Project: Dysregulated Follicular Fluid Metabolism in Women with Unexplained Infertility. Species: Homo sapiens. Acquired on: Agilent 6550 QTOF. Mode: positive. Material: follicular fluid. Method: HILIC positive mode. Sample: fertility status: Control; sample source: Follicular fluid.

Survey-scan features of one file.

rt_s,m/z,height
142,791.6183,4.1e3
142,775.5948,3.5e3
142,844.6388,3.3e3
142,716.5452,2.9e3
142,124.9981,2.9e3
144,551.4975,1.1e3
147,868.5432,2.9e3
147,799.5412,2.4e3
147,434.7760,1.6e3
151,679.5048,4.1e3
151,538.3820,2.7e3
151,839.6865,1.8e3
151,857.7077,1.7e3
154,573.3675,2.5e3
154,412.2791,2.3e3
158,899.6499,4.8e3
158,895.6194,4.5e3
158,897.6327,3.9e3
158,571.3523,3.4e3
158,923.6502,2.8e3
158,489.3118,2.7e3
158,555.3514,1.6e3
161,777.5087,8.2e3
161,532.3805,4.7e3
161,151.0597,2.5e3
161,582.2913,2.3e3
164,505.4199,9.4e3
164,533.4507,9.3e3
164,113.1061,9.3e3
164,423.1662,9.3e3
164,403.3533,7.6e3
164,503.4046,7.4e3
164,591.4545,7.0e3
164,501.3886,5.9e3
164,597.4419,5.7e3
164,297.2389,3.8e3
164,540.4407,3.4e3
164,600.4624,3.3e3
164,563.3251,2.9e3
164,826.5867,2.4e3
167,615.4534,5.7e3
167,227.1239,5.0e3
167,538.4143,2.5e3
167,186.2196,1.9e3
167,628.4932,1.8e3
170,598.3433,5.1e3
170,526.4234,4.9e3
170,678.6183,4.4e3
170,650.5873,4.3e3
170,644.4656,4.3e3
170,552.3956,2.7e3
170,136.0467,2.3e3
170,599.3719,2.2e3
175,609.3909,6.4e3
175,527.3760,5.8e3
175,507.3586,2.9e3
175,562.4163,2.2e3
178,774.5601,7.8e3
178,549.3678,4.4e3
178,551.3835,2.5e3
178,371.3204,2.3e3
178,802.5899,2.2e3
180,208.1314,4.6e3
180,886.4807,3.0e3
180,908.4605,2.6e3
180,534.3857,2.4e3
185,293.1882,3.2e3
185,209.1377,2.9e3
185,614.4763,2.8e3
185,224.1293,2.7e3
185,593.3164,2.3e3
187,448.3390,4.8e3
187,511.3880,3.2e3
187,559.2929,2.3e3
187,503.3234,2.0e3
190,428.3677,5.3e3
190,343.2912,3.6e3
190,539.5359,2.1e3
194,250.0818,3.6e3
194,232.0734,3.1e3
194,490.2830,3.0e3
194,211.1176,2.8e3
194,313.2707,2.3e3
197,592.3129,6.8e3
197,422.3227,6.2e3
197,714.3942,5.0e3
197,536.2943,3.9e3
197,268.1038,3.4e3
197,136.0601,3.2e3
197,326.3747,2.5e3
197,483.2454,2.5e3
197,717.4096,2.2e3
200,752.5099,3.3e3
200,412.2995,2.4e3
204,566.5645,9.3e3
204,358.2916,6.1e3
204,574.3141,3.9e3
204,516.3036,3.6e3
204,468.3834,3.1e3
204,228.1798,2.9e3
